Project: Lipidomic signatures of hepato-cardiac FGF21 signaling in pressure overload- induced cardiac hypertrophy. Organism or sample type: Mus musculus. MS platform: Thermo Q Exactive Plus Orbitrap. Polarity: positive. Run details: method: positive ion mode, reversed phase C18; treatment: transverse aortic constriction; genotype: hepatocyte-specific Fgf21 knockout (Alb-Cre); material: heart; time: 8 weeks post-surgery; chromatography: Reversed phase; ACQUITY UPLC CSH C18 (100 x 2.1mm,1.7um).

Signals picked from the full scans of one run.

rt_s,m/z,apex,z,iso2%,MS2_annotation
967,177.124,2.5e6,-,-,
969,573.441,9.0e5,-,-,
969,170.137,8.7e5,-,-,
971,661.494,9.9e5,-,-,
978,152.144,8.3e5,-,-,
983,300.207,9.2e5,-,-,
985,264.218,3.3e6,-,-,
985,177.124,2.3e6,-,-,
987,162.113,1.6e6,-,-,
987,257.150,8.1e5,-,-,
992,235.192,4.3e6,-,-,
999,238.144,8.6e5,-,-,
1009,221.176,3.8e6,-,-,
1014,264.218,3.3e6,-,-,
1016,208.170,9.3e5,-,-,
1028,264.218,3.3e6,-,-,
1035,222.168,1.3e6,-,-,
1035,202.108,8.2e5,-,-,
1039,162.112,1.5e6,-,-,
1048,221.176,4.0e6,-,-,C12H21N4+
1049,162.113,1.5e6,-,-,
1069,162.113,1.6e6,-,-,
1069,271.202,1.3e6,-,-,
1074,264.218,3.2e6,-,-,
1076,235.189,8.4e5,-,-,
1083,221.176,4.1e6,-,-,C12H21N4+
1089,235.192,5.0e6,-,-,C13H23N4+
1092,203.118,1.0e6,-,-,
1094,187.123,8.9e5,-,-,
1096,293.186,1.0e6,-,-,
1096,154.142,8.2e5,-,-,
1098,251.139,1.1e6,-,-,
1098,238.107,9.8e5,-,-,
1099,224.184,1.0e6,-,-,
1101,261.123,1.3e6,-,-,
1101,183.121,9.1e5,-,-,
1103,748.543,2.2e6,-,-,
1103,396.332,8.5e5,-,-,
1105,293.253,7.1e6,-,-,
1105,234.185,5.0e6,-,-,
1105,221.176,4.6e6,-,-,
1105,332.281,4.1e6,-,-,
1105,225.179,3.6e6,-,-,
1105,660.490,3.0e6,-,-,
1105,572.438,2.9e6,-,-,C28H62NO10+
1105,195.113,2.2e6,-,-,
1105,297.217,2.1e6,-,-,
1105,543.384,1.8e6,-,-,
1105,297.181,1.7e6,-,-,
1105,216.160,1.6e6,-,-,
1105,617.467,1.1e6,-,-,
1105,529.368,9.5e5,-,-,
1105,185.173,9.5e5,-,-,
1105,284.212,8.6e5,-,-,
1105,793.573,8.4e5,-,-,
1105,155.155,8.2e5,-,-,
1106,296.222,2.6e6,-,-,
1106,162.113,1.7e6,-,-,
1106,296.233,1.4e6,-,-,
1110,285.237,1.4e6,-,-,
1110,198.185,1.4e6,-,-,
1110,266.139,1.1e6,-,-,
1110,571.415,1.0e6,-,-,
1112,279.207,3.5e6,-,-,
1112,272.222,2.8e6,-,-,
1112,245.194,9.4e5,-,-,
1113,242.211,1.4e6,-,-,
1113,253.210,1.0e6,-,-,
1113,214.119,9.2e5,-,-,
1113,178.159,9.0e5,-,-,
1115,307.268,2.9e6,-,-,
1115,224.184,1.1e6,-,-,
1115,228.150,8.4e5,-,-,
1121,215.184,1.5e6,-,-,
1121,168.102,1.2e6,-,-,
1121,178.086,8.8e5,-,-,
1122,277.227,1.8e6,-,-,
1122,159.104,1.5e6,-,-,
1124,224.176,2.6e7,-,-,
1124,160.076,1.2e6,-,-,
1126,177.147,3.0e6,-,-,
1126,528.412,2.4e6,-,-,
1126,236.165,2.0e6,-,-,
1126,321.254,1.0e6,-,-,
1126,237.124,9.7e5,-,-,
1128,174.113,5.2e6,-,-,
1128,263.212,4.9e6,-,-,
1128,221.176,4.5e6,-,-,
1128,220.170,3.9e6,-,-,C14H22NO+
1128,616.464,3.0e6,-,-,C30H66NO11+
1128,704.516,2.7e6,-,-,
1128,557.399,2.0e6,-,-,
1128,259.210,1.4e6,-,-,
1128,176.071,1.2e6,-,-,
1128,283.202,1.0e6,-,-,
1128,193.097,9.3e5,-,-,
1129,293.217,1.4e6,-,-,
1129,320.281,1.3e6,-,-,
1129,279.170,1.2e6,-,-,
1129,240.215,1.1e6,-,-,
1129,335.292,8.3e5,-,-,
1131,184.170,7.3e6,-,-,
1131,252.123,3.6e6,-,-,
1131,170.118,2.5e6,-,-,
1131,162.092,1.1e6,-,-,
1131,213.168,9.3e5,-,-,
1133,292.249,4.2e7,-,-,
1133,176.144,2.2e7,-,-,C12H18N+
1133,306.265,1.4e7,-,-,
1133,162.128,1.1e7,1,-,C11H16N+
1133,244.191,6.8e6,-,-,
1133,184.153,4.3e6,-,-,
1133,347.292,3.8e6,-,-,
1133,235.144,3.1e6,-,-,C13H19N2O2+
1133,333.276,2.6e6,-,-,
1133,280.213,1.9e6,-,-,
1133,267.207,1.7e6,-,-,
1133,311.196,1.7e6,-,-,
1133,836.595,1.4e6,-,-,
1133,283.165,1.4e6,-,-,
1133,880.622,1.1e6,-,-,
1133,188.165,8.6e5,-,-,
1135,292.213,1.0e7,-,-,
1135,284.233,9.4e6,-,-,
1135,206.154,4.4e6,-,-,
1135,257.186,3.4e6,-,-,
1135,249.196,3.3e6,-,-,
1135,295.202,1.9e6,-,-,
1136,203.155,9.0e7,1,-,C13H19N2+
1136,237.160,2.5e7,1,7,C13H21N2O2+
1136,217.170,2.5e7,1,-,C14H21N2+
1136,256.202,2.2e7,1,30,
1136,270.218,1.4e7,1,19,
1136,241.191,1.2e7,1,33,
1136,261.196,9.1e6,1,-,
1136,283.249,5.5e6,-,-,
1136,253.155,3.1e6,-,-,
1136,258.181,3.0e6,-,-,
1136,298.249,2.7e6,-,-,
1136,267.170,2.6e6,-,-,
1136,265.155,1.6e6,-,-,
1136,281.186,1.5e6,-,-,
1136,309.217,1.2e6,-,-,
1136,170.165,1.1e6,-,-,
1138,236.176,8.9e7,1,6,C13H22N3O+
1138,332.331,2.6e7,1,-,
1138,277.202,2.1e7,1,-,
1138,179.118,1.5e7,1,-,
1138,219.149,1.1e7,-,-,
1138,360.362,9.3e6,1,-,
1138,177.124,7.6e6,-,-,
1138,237.196,7.1e6,-,-,
1138,233.165,6.7e6,-,-,
1138,293.222,6.5e6,-,-,
1138,230.150,5.8e6,-,-,
1138,308.233,5.0e6,-,-,
1138,231.186,4.7e6,-,-,
1138,266.186,4.4e6,-,-,
1138,243.170,4.3e6,-,-,
1138,306.218,4.0e6,-,-,
1138,282.181,3.7e6,-,-,
1138,244.166,3.7e6,-,-,
1138,201.160,3.6e6,-,-,
1138,294.217,3.5e6,-,-,
1138,215.139,3.3e6,-,-,
1138,178.108,3.3e6,-,-,
1138,247.144,3.2e6,-,-,
1138,188.144,3.1e6,-,-,
1138,284.244,3.1e6,-,-,
1138,218.154,3.0e6,-,-,
1138,296.197,3.0e6,-,-,
1138,260.176,2.9e6,-,-,
1138,191.140,2.8e6,-,-,
1138,201.139,2.8e6,-,-,
1138,216.134,2.8e6,-,-,
1138,304.300,2.6e6,-,-,
1138,321.276,2.6e6,-,-,
1138,192.123,2.3e6,-,-,
1138,204.139,2.2e6,-,-,
1138,268.166,2.2e6,-,-,
1138,278.186,2.1e6,-,-,
1138,239.139,2.1e6,-,-,
1138,275.212,2.0e6,-,-,
1138,190.159,1.9e6,-,-,
1138,309.228,1.8e6,-,-,
1138,319.249,1.8e6,-,-,
1138,275.175,1.7e6,-,-,
1138,241.155,1.7e6,-,-,
1138,156.102,1.7e6,-,-,
1138,331.249,1.5e6,-,-,
1138,225.123,1.4e6,-,-,
1138,276.171,1.4e6,-,-,
1138,291.207,1.3e6,-,-,
1138,335.244,1.3e6,-,-,
1138,269.222,1.3e6,-,-,
1138,320.233,1.3e6,-,-,
1138,290.186,1.1e6,-,-,
1138,224.184,1.1e6,-,-,
1138,242.150,1.1e6,-,-,
1138,294.181,1.0e6,-,-,
1140,191.154,1.6e8,1,1,C12H19N2+
1140,222.160,1.5e8,1,-,C12H20N3O+
1140,177.139,8.8e7,1,-,C11H17N2+
1140,163.123,7.9e7,1,-,C10H15N2+
1140,228.171,4.3e7,1,22,
1140,211.181,3.9e7,1,2,
1140,197.165,3.1e7,1,-,
1140,176.118,2.9e7,-,-,
1140,165.139,2.2e7,1,-,
1140,260.212,2.1e7,1,-,
1140,195.149,1.8e7,1,-,C11H19N2O+
1140,242.186,1.8e7,1,83,
1140,278.234,1.7e7,1,7,
1140,208.181,1.6e7,1,-,
1140,238.155,1.4e7,1,-,
1140,210.197,1.4e7,1,-,C12H24N3+
1140,151.123,1.3e7,1,-,
1140,291.254,1.3e7,-,-,
1140,160.112,1.3e7,1,18,
1140,193.134,1.3e7,1,-,
1140,211.144,1.2e7,1,-,
1140,284.331,1.2e7,1,-,
1140,179.154,1.1e7,1,9,
1140,161.108,1.1e7,1,23,
1140,174.128,1.1e7,1,28,C12H16N+
1140,255.218,9.9e6,-,-,
1140,254.223,8.9e6,-,-,
1140,180.150,8.8e6,1,-,C10H18N3+
1140,167.118,8.7e6,-,-,
1140,290.223,7.8e6,-,-,
1140,287.212,7.7e6,-,-,
1140,227.187,7.3e6,-,-,
1140,259.181,7.2e6,-,-,
1140,269.176,6.7e6,-,-,
1140,190.134,6.6e6,-,-,
1140,273.207,6.2e6,-,-,
1140,266.234,6.2e6,-,-,
1140,252.171,6.2e6,-,-,
1140,226.191,6.0e6,-,-,
1140,290.234,5.9e6,-,-,
1140,175.123,5.8e6,-,-,
1140,208.145,5.8e6,-,-,
1140,281.233,5.8e6,-,-,
1140,307.260,5.7e6,-,-,
1140,233.176,5.6e6,-,-,
1140,166.134,5.5e6,-,-,
1140,280.202,5.3e6,-,-,
1140,220.145,5.2e6,-,-,
1140,190.123,5.2e6,-,-,
1140,291.218,5.1e6,-,-,
1140,280.249,5.0e6,-,-,
1140,265.239,5.0e6,-,-,
1140,150.128,4.9e6,-,-,C10H16N+
1140,202.119,4.9e6,-,-,
1140,234.160,4.8e6,-,-,
1140,300.207,4.7e6,-,-,
1140,287.223,4.7e6,-,-,
1140,247.192,4.7e6,-,-,
1140,206.129,4.7e6,-,-,
1140,247.181,4.6e6,-,-,
1140,176.107,4.5e6,-,-,
1140,229.155,4.4e6,-,-,
1140,253.239,4.2e6,-,-,
1140,284.212,4.2e6,-,-,
1140,267.181,4.1e6,-,-,
1140,288.243,4.0e6,-,-,
1140,304.250,3.9e6,-,-,
1140,274.228,3.9e6,-,-,
1140,306.229,3.8e6,-,-,
1140,153.102,3.8e6,-,-,
1140,261.160,3.8e6,-,-,
1140,276.218,3.7e6,-,-,
1140,246.160,3.7e6,-,-,
1140,152.118,3.5e6,-,-,
1140,240.218,3.4e6,-,-,
1140,164.118,3.4e6,-,-,
1140,167.154,3.4e6,-,-,
1140,301.239,3.1e6,-,-,
1140,212.139,3.1e6,-,-,
1140,226.155,3.1e6,-,-,
1140,274.191,3.0e6,-,-,
1140,305.234,3.0e6,-,-,
1140,314.223,3.0e6,-,-,
1140,278.198,3.0e6,-,-,
1140,268.202,2.9e6,-,-,
1140,264.171,2.8e6,-,-,
1140,302.223,2.7e6,-,-,
1140,207.161,2.7e6,-,-,
1140,292.238,2.7e6,-,-,
1140,296.244,2.6e6,-,-,
1140,294.265,2.6e6,-,-,
1140,259.192,2.6e6,-,-,
1140,303.218,2.6e6,-,-,
1140,256.181,2.6e6,-,-,
1140,269.197,2.6e6,-,-,
1140,292.202,2.5e6,-,-,
1140,288.207,2.4e6,-,-,
1140,268.238,2.4e6,-,-,
1140,254.186,2.3e6,-,-,
1140,305.270,2.2e6,-,-,
1140,219.161,2.1e6,-,-,
1140,346.260,2.1e6,-,-,
1140,289.202,2.1e6,-,-,
1140,318.229,2.0e6,-,-,
1140,316.238,2.0e6,-,-,
1140,303.254,1.9e6,-,-,
1140,304.238,1.9e6,-,-,
1140,232.145,1.9e6,-,-,
1140,295.213,1.9e6,-,-,
1140,361.307,1.9e6,-,-,
1140,308.244,1.9e6,-,-,
1140,250.155,1.8e6,-,-,
1140,317.234,1.8e6,-,-,
1140,279.254,1.7e6,-,-,
1140,157.097,1.7e6,-,-,
1140,216.150,1.7e6,-,-,
1140,295.249,1.7e6,-,-,
1140,254.150,1.6e6,-,-,
1140,198.124,1.5e6,-,-,
1140,170.129,1.4e6,-,-,
1140,275.187,1.4e6,-,-,
1140,293.197,1.4e6,-,-,
1140,180.113,1.4e6,-,-,
1140,322.249,1.3e6,-,-,
1140,279.182,1.3e6,-,-,
1140,305.245,1.3e6,-,-,
1140,307.213,1.3e6,-,-,
1140,305.197,1.2e6,-,-,
1140,200.184,1.2e6,-,-,
1140,319.261,1.2e6,-,-,
1140,256.166,1.0e6,-,-,
1140,262.155,1.0e6,-,-,
1142,246.197,6.2e7,1,-,
1142,276.207,4.8e7,1,6,
1142,237.171,4.1e7,1,-,
1142,194.165,3.9e7,1,-,C11H20N3+
1142,241.202,3.4e7,1,-,
1142,277.239,3.1e7,1,9,
1142,232.181,3.0e7,1,-,C14H22N3+
1142,263.223,2.4e7,1,11,
1142,249.207,2.2e7,1,7,
1142,248.212,2.1e7,-,-,
1142,264.218,1.8e7,1,18,
1142,196.181,1.8e7,1,-,C11H22N3+
1142,265.202,1.7e7,1,-,
1142,251.187,1.6e7,1,-,
1142,250.203,1.5e7,-,-,
1142,225.207,1.4e7,-,-,
1142,235.192,1.4e7,1,-,C13H23N4+
1142,206.165,1.3e7,1,-,
1142,245.165,1.3e7,-,-,
1142,211.192,1.2e7,-,-,
1142,275.223,1.2e7,1,-,
1142,186.124,1.2e7,-,-,
1142,229.170,1.1e7,1,-,
1142,195.186,1.1e7,-,-,
1142,192.150,1.1e7,-,-,
1142,253.166,1.1e7,-,-,
1142,248.176,1.1e7,1,-,
1142,212.176,9.8e6,1,-,
1142,262.191,9.4e6,1,-,
1142,193.170,9.4e6,1,46,
1142,237.207,9.3e6,-,-,
1142,223.192,9.1e6,-,-,
1142,251.223,9.0e6,-,-,
1142,234.197,8.7e6,-,-,
1142,279.218,8.5e6,1,-,
1142,182.165,8.3e6,-,-,
1142,220.181,8.3e6,-,-,
1142,221.176,8.2e6,-,-,
1142,231.149,8.0e6,-,-,
1142,210.160,8.0e6,-,-,C11H20N3O+
1142,213.160,7.8e6,-,-,
1142,197.201,7.8e6,-,-,
1142,262.228,7.8e6,-,-,
1142,267.254,7.7e6,1,-,
1142,196.145,7.6e6,-,-,
1142,278.223,7.5e6,-,-,
1142,253.202,7.4e6,-,-,
1142,240.207,6.9e6,-,-,
1142,197.129,6.3e6,-,-,
1142,239.187,6.1e6,-,-,
1142,267.218,5.7e6,-,-,
1142,200.140,5.5e6,-,-,C9H18N3O2+
1142,280.213,5.5e6,-,-,
1142,184.145,5.5e6,-,-,C9H18N3O+
1142,293.233,5.4e6,-,-,
1142,198.160,5.3e6,-,-,
1142,249.171,5.3e6,-,-,
1142,239.223,5.1e6,-,-,
1142,295.260,5.1e6,-,-,
1142,154.134,5.0e6,-,-,
1142,207.186,4.8e6,-,-,
1142,182.129,4.8e6,-,-,
1142,263.175,4.5e6,-,-,
1142,236.187,4.4e6,-,-,
1142,224.139,4.4e6,-,-,
1142,181.170,4.4e6,-,-,
1142,263.187,4.2e6,-,-,
1142,168.150,4.1e6,-,-,C9H18N3+
